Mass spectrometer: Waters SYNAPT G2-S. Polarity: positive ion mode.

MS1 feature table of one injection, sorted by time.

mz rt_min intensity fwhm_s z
233.154 6.58 1.8e3 66 -
163.113 6.58 1.6e3 70 -
335.184 6.58 1.4e3 61 -
337.162 6.58 1.3e3 53 -
273.185 6.58 1.3e3 46 -
251.163 6.58 1.2e3 58 -
229.159 6.58 1.0e3 61 -
207.138 6.58 8.5e2 58 -
261.148 6.66 1.9e3 46 -
391.209 6.66 1.5e3 50 -
215.143 6.66 1.5e3 50 -
327.142 6.66 1.4e3 21 -
314.177 6.66 1.2e3 29 -
263.163 6.72 2.1e3 46 -
109.102 6.72 1.8e3 75 -
275.162 6.78 2.6e3 24 -
373.199 6.78 2.6e3 17 -
319.152 6.78 2.5e3 42 -
483.218 6.78 2.1e3 58 -
193.122 6.78 1.9e3 51 -
469.203 6.78 1.7e3 17 -
493.201 6.78 1.7e3 32 -
261.185 6.78 1.7e3 37 -
175.149 6.78 1.7e3 78 -
301.142 6.78 1.4e3 41 -
539.283 6.78 1.4e3 41 -
291.157 6.78 1.1e3 95 -
321.206 6.86 1.5e3 22 -
319.191 6.86 1.3e3 37 -
137.097 6.86 1.1e3 17 -
303.195 6.92 2.7e3 12 -
301.180 6.92 2.4e3 25 -
409.219 6.92 2.0e3 66 -
137.133 6.92 1.8e3 22 -
243.211 6.92 1.8e3 37 -
347.184 6.92 1.6e3 32 -
375.214 6.92 1.6e3 58 -
430.265 6.92 1.4e3 42 -
149.133 7.00 2.1e3 66 -
467.220 7.00 1.1e3 29 -
335.221 7.00 9.2e2 29 -
207.175 7.06 2.3e3 25 -
213.164 7.06 2.3e3 75 -
523.250 7.06 9.8e2 24 -
277.216 7.14 1.5e3 53 -
549.306 7.14 1.3e3 20 -
523.285 7.14 9.1e2 29 -
163.149 7.20 2.7e3 17 -
259.169 7.20 1.5e3 49 -
229.195 7.20 1.3e3 37 -
533.234 7.20 1.3e3 29 -
497.236 7.20 9.2e2 24 -
382.259 7.26 1.4e3 25 -
225.164 7.26 6.6e2 25 -
275.163 7.26 5.0e2 25 -
455.223 7.34 2.3e3 12 -
366.264 7.34 1.6e3 21 -
140.993 7.34 5.6e2 64 -
495.256 7.40 1.3e3 28 -
635.375 7.40 9.5e2 25 -
289.215 7.40 4.4e2 16 -
271.188 7.48 1.9e3 16 -
441.185 7.48 1.0e3 16 -
507.255 7.54 1.0e3 32 -
217.032 7.54 6.8e2 32 -
505.276 7.54 5.0e2 20 -
449.252 7.62 2.6e3 28 -
537.303 7.62 1.5e3 12 -
405.225 7.62 1.4e3 15 -
494.283 7.62 9.9e2 25 -
137.989 7.62 7.1e2 25 -
497.273 7.62 5.8e2 20 -
195.088 7.62 3.4e2 25 -
449.248 7.68 1.3e3 33 -
464.282 7.68 8.4e2 25 -
149.024 7.68 4.9e2 28 -
293.207 7.73 1.8e3 12 -
433.183 7.73 6.2e2 15 -
377.179 7.73 4.1e2 16 -
141.959 7.73 3.3e2 51 -
507.295 7.73 2.8e2 28 -
350.254 7.81 1.8e3 31 1
182.962 7.81 4.0e2 31 -
329.231 7.87 1.1e3 20 -
102.955 7.87 6.6e2 117 -
259.168 7.87 4.3e2 52 -
167.057 7.87 3.5e2 64 -
277.177 7.87 3.0e2 36 -
233.078 7.95 3.4e2 44 -
268.264 8.01 2.1e3 16 -
100.510 8.01 5.4e2 53 -
116.972 8.01 4.5e2 67 -
145.955 8.01 4.1e2 72 -
245.878 8.01 3.1e2 16 -
280.096 8.01 2.7e2 33 -
200.862 8.01 2.6e2 23 -
186.186 8.08 1.0e3 12 -
140.995 8.08 7.2e2 101 -
201.072 8.08 2.8e2 31 -
166.098 8.08 1.8e2 31 -
115.965 8.14 2.6e3 124 -
141.984 8.14 2.5e3 124 -
307.189 8.14 1.6e3 16 -
283.188 8.14 5.7e2 39 -
117.960 8.20 1.1e3 124 -
175.133 8.20 2.8e2 48 -
357.205 8.20 1.8e2 31 -
360.244 8.28 1.2e3 21 -
249.183 8.28 7.9e2 31 -
367.245 8.28 5.9e2 24 -
261.131 8.28 3.7e2 59 -
224.030 8.28 2.1e2 43 -
109.970 8.28 1.6e2 21 -
436.343 8.33 7.7e2 20 -
385.178 8.33 7.4e2 28 -
132.056 8.33 4.0e2 40 -
135.970 8.33 2.6e2 41 -
165.113 8.33 2.6e2 39 -
275.161 8.33 2.1e2 23 -
111.093 8.33 2.1e2 28 -
286.311 8.41 2.1e3 12 -
126.961 8.41 8.8e2 141 -
329.210 8.41 6.4e2 16 -
436.347 8.41 6.4e2 24 -
101.965 8.41 5.5e2 84 -
185.115 8.41 5.3e2 43 -
215.890 8.41 5.3e2 48 -
112.967 8.41 3.4e2 68 -
119.958 8.41 2.8e2 31 -
156.043 8.47 5.8e2 43 -
319.225 8.47 5.1e2 28 -
200.865 8.47 3.3e2 20 -
140.961 8.47 2.0e2 43 -
243.884 8.55 6.6e2 126 -
365.230 8.55 4.0e2 20 -
245.100 8.55 3.0e2 31 -
331.210 8.55 2.9e2 20 -
123.093 8.55 2.4e2 48 -
263.199 8.61 8.0e2 23 -
100.511 8.61 7.3e2 53 -
273.168 8.61 5.6e2 35 -
293.208 8.61 5.3e2 15 -
105.955 8.61 3.5e2 80 -
148.087 8.61 2.9e2 48 -
143.960 8.66 7.4e2 99 -
257.136 8.66 4.3e2 28 -
638.386 8.74 2.3e3 21 -
165.992 8.74 7.9e2 93 -
143.981 8.74 4.5e2 72 -
124.965 8.80 2.3e3 104 -
779.945 8.80 1.5e3 23 -
220.112 8.80 6.2e2 77 -
149.024 8.88 2.1e3 20 -
758.439 8.88 1.6e3 21 -
768.976 8.88 1.1e3 17 -
701.391 8.88 6.7e2 25 -
133.087 8.88 5.6e2 52 -
537.304 8.94 1.9e3 25 -
526.838 8.94 1.4e3 12 -
277.215 8.94 1.0e3 24 -
349.237 8.94 4.5e2 40 -
133.975 9.02 5.6e2 73 -
414.268 9.02 4.2e2 45 -
283.225 9.08 2.0e3 17 -
327.251 9.08 1.6e3 12 -
712.430 9.08 1.0e3 24 -
690.414 9.08 9.6e2 20 -
398.240 9.08 7.0e2 88 -
668.404 9.14 8.2e2 28 -
350.266 9.22 2.1e3 20 -
550.431 9.22 1.7e3 25 -
263.238 9.22 5.1e2 21 -
138.056 9.22 4.6e2 96 -
104.071 9.22 4.3e2 104 -
207.111 9.27 8.1e2 108 -
327.100 9.35 1.5e3 17 -
343.131 9.35 8.5e2 37 -
359.106 9.35 6.4e2 17 -
152.022 9.35 5.2e2 100 -
663.456 9.35 4.8e2 37 -
242.848 9.35 3.4e2 57 -
535.324 9.41 2.6e3 25 -
305.246 9.41 1.5e3 24 -
367.244 9.41 7.5e2 28 -
195.123 9.41 6.3e2 37 -
343.223 9.41 4.9e2 32 -
378.736 9.41 3.8e2 24 -
258.280 9.41 3.6e2 56 -
447.272 9.49 1.5e3 12 -
369.168 9.49 1.3e3 20 -
114.067 9.49 1.2e3 136 -
622.470 9.49 9.0e2 20 1
385.142 9.49 9.0e2 17 -
236.168 9.49 8.5e2 76 -
285.204 9.49 6.1e2 89 -
333.151 9.49 4.9e2 73 -
685.198 9.49 4.2e2 28 -
174.091 9.49 3.5e2 40 -
185.889 9.49 3.1e2 48 -
493.222 9.49 2.5e2 20 -
362.765 9.49 2.5e2 37 -
184.889 9.55 2.0e3 65 -
705.133 9.55 8.7e2 25 -
445.170 9.55 8.4e2 33 -
664.516 9.55 7.4e2 33 -
230.248 9.55 7.4e2 73 -
707.130 9.55 6.8e2 24 -
706.134 9.55 6.6e2 28 -
684.204 9.55 6.3e2 40 -
136.049 9.55 6.0e2 73 -
136.022 9.55 5.9e2 20 -
156.043 9.55 5.7e2 101 -
319.260 9.55 5.7e2 17 -
591.389 9.55 4.8e2 17 -
258.821 9.55 4.7e2 40 -
351.252 9.55 4.4e2 28 -
313.235 9.55 4.4e2 65 -
402.357 9.55 4.0e2 65 -
262.113 9.55 2.8e2 52 -
371.255 9.61 2.6e3 15 -
373.233 9.61 1.8e3 20 -
301.075 9.61 1.7e3 176 -
383.276 9.61 1.4e3 28 -
216.837 9.61 1.3e3 76 -
427.302 9.61 1.1e3 28 -
389.207 9.61 8.1e2 24 -
467.297 9.61 6.9e2 20 -
449.199 9.61 5.7e2 121 -
284.815 9.61 5.4e2 65 -
300.789 9.61 4.2e2 40 -
427.209 9.61 3.4e2 32 -
160.098 9.61 3.3e2 61 -
377.179 9.61 2.8e2 96 -
360.363 9.61 2.8e2 48 -
430.244 9.61 2.6e2 45 -
258.138 9.61 2.4e2 37 -
136.076 9.61 2.4e2 33 -
256.263 9.69 2.5e3 17 -
457.313 9.69 1.9e3 24 -
200.863 9.69 1.7e3 69 -
425.288 9.69 1.2e3 16 -
245.100 9.69 1.0e3 252 -
503.334 9.69 9.4e2 12 -
415.282 9.69 6.8e2 15 -
353.208 9.69 6.4e2 32 -
336.837 9.69 5.8e2 65 -
368.776 9.69 5.7e2 40 -
255.121 9.69 5.1e2 73 -
132.078 9.69 4.9e2 52 -
621.273 9.69 4.4e2 52 -
320.864 9.69 3.8e2 48 -
207.124 9.69 3.5e2 48 -
153.067 9.69 3.4e2 68 -
384.752 9.69 3.4e2 36 -
282.279 9.75 1.8e3 16 -
171.150 9.75 1.7e3 216 -
360.244 9.75 1.2e3 153 -
199.181 9.75 1.0e3 235 -
224.030 9.75 8.0e2 101 -
609.363 9.75 7.4e2 17 -
271.188 9.75 7.1e2 127 -
252.876 9.75 6.7e2 69 -
259.116 9.75 4.6e2 33 -
533.220 9.75 4.3e2 76 -
236.998 9.75 4.1e2 28 -
352.812 9.75 3.6e2 76 -
414.216 9.75 3.6e2 33 -
227.124 9.75 3.4e2 40 -
352.801 9.75 3.4e2 36 -
164.106 9.75 3.0e2 60 -
400.218 9.75 2.7e2 24 -
187.127 9.83 1.1e3 177 -
268.850 9.83 7.8e2 56 -
232.811 9.83 6.4e2 68 -
481.311 9.83 5.9e2 28 -
229.069 9.83 5.6e2 228 -
399.247 9.83 5.4e2 32 -
107.061 9.83 4.7e2 116 -
179.118 9.83 4.0e2 36 -
155.155 9.83 3.8e2 131 -
227.127 9.83 3.7e2 25 -
229.155 9.83 3.2e2 32 -
489.193 9.83 3.2e2 76 -
168.113 9.83 3.1e2 43 -
356.283 9.83 3.0e2 20 -
218.835 9.83 2.6e2 44 -
208.112 9.83 2.2e2 20 -
250.178 9.88 1.1e3 37 -
261.131 9.88 9.5e2 124 -
385.273 9.88 8.1e2 20 -
271.152 9.88 7.8e2 248 -
215.090 9.88 7.2e2 112 -
339.251 9.88 6.3e2 28 -
137.072 9.88 5.5e2 71 -
187.145 9.88 3.8e2 88 -
284.826 9.88 3.8e2 49 -
327.382 9.88 2.5e2 45 -
100.076 9.88 2.5e2 92 -
388.850 9.88 1.8e2 28 -
257.136 9.96 1.1e3 128 -
248.871 9.96 7.8e2 28 -
289.156 9.96 4.2e2 36 -
549.193 9.96 3.5e2 60 -
222.850 9.96 3.0e2 45 -
472.812 9.96 2.6e2 84 -
171.100 10.02 1.3e3 257 -
301.161 10.02 8.1e2 148 -
216.129 10.02 5.0e2 33 -
401.141 10.02 4.3e2 80 -
302.078 10.02 4.1e2 53 -
681.271 10.02 3.9e2 96 -
199.094 10.02 2.8e2 33 -
279.094 10.08 1.9e3 252 -
182.058 10.08 1.5e3 128 -
261.110 10.08 1.4e3 69 -
162.103 10.08 1.3e3 231 -
176.119 10.08 9.8e2 61 -
239.089 10.08 6.3e2 68 -
350.255 10.08 6.3e2 101 -
136.022 10.08 5.3e2 184 -
231.122 10.08 5.1e2 137 -
347.132 10.08 5.0e2 56 -
350.268 10.08 4.5e2 76 -
421.231 10.08 4.4e2 69 -
376.258 10.08 4.0e2 45 -
204.124 10.08 3.7e2 48 -
126.067 10.08 3.2e2 49 -
218.130 10.08 2.8e2 33 -
247.167 10.16 5.0e2 104 -
287.145 10.16 4.3e2 40 -
377.212 10.16 4.1e2 56 -
362.151 10.16 3.8e2 124 -
135.004 10.16 3.6e2 224 -
284.295 10.21 6.4e2 31 -
190.109 10.21 3.6e2 63 -
343.172 10.21 3.4e2 132 -
241.106 10.21 2.8e2 56 -
162.113 10.21 2.5e2 68 -
383.314 10.29 2.7e3 12 -
339.287 10.29 1.3e3 36 -
495.337 10.29 1.1e3 28 -
243.121 10.29 8.8e2 239 -
220.111 10.29 4.6e2 56 -
318.123 10.29 4.2e2 84 -
666.816 10.29 3.8e2 56 -
153.114 10.29 3.6e2 48 -
317.049 10.29 3.1e2 56 -
152.082 10.29 2.9e2 80 -
277.104 10.29 2.9e2 51 -
271.153 10.35 9.6e2 44 -
382.316 10.35 9.1e2 224 -
274.171 10.35 5.0e2 92 -
206.876 10.35 4.9e2 44 -
461.139 10.35 3.2e2 51 -
215.126 10.43 2.6e3 244 -
530.846 10.43 6.2e2 43 -
201.111 10.43 4.9e2 76 -
153.103 10.43 4.2e2 152 -
420.885 10.43 3.5e2 53 -
175.099 10.43 3.5e2 67 -
285.130 10.43 3.4e2 92 -
292.074 10.43 3.3e2 61 -
338.284 10.49 2.6e3 16 -
524.359 10.49 1.2e3 12 -
139.124 10.49 5.7e2 164 -
190.134 10.49 3.8e2 199 -
294.938 10.49 3.6e2 112 -
577.246 10.49 3.2e2 84 -
332.332 10.54 9.7e2 108 -
315.177 10.54 9.2e2 112 -
289.126 10.54 7.6e2 76 -
398.242 10.54 4.0e2 28 -
172.153 10.54 2.9e2 41 -
245.134 10.54 2.7e2 28 -
175.123 10.54 2.5e2 48 -
136.077 10.54 2.0e2 23 -
273.167 10.62 1.9e3 235 -
409.270 10.62 1.6e3 16 -
137.108 10.62 1.2e3 220 -
368.871 10.62 6.4e2 69 -
301.164 10.62 5.6e2 25 -
445.166 10.62 4.2e2 23 -
414.215 10.62 3.7e2 67 -
656.791 10.62 3.5e2 100 -
593.218 10.62 3.3e2 64 -
234.896 10.62 3.0e2 40 -
355.279 10.62 2.9e2 36 -
631.276 10.62 2.8e2 28 -
370.869 10.62 2.8e2 156 -
386.842 10.62 2.5e2 48 -
437.207 10.62 1.9e2 28 -
289.065 10.62 1.8e2 44 -
174.128 10.68 1.1e3 244 -
333.094 10.68 9.0e2 64 -
421.146 10.68 7.4e2 227 -
333.152 10.68 4.5e2 100 -
134.072 10.68 4.4e2 106 -
188.119 10.68 4.1e2 104 -
352.101 10.68 3.3e2 28 -
454.829 10.68 2.0e2 59 -
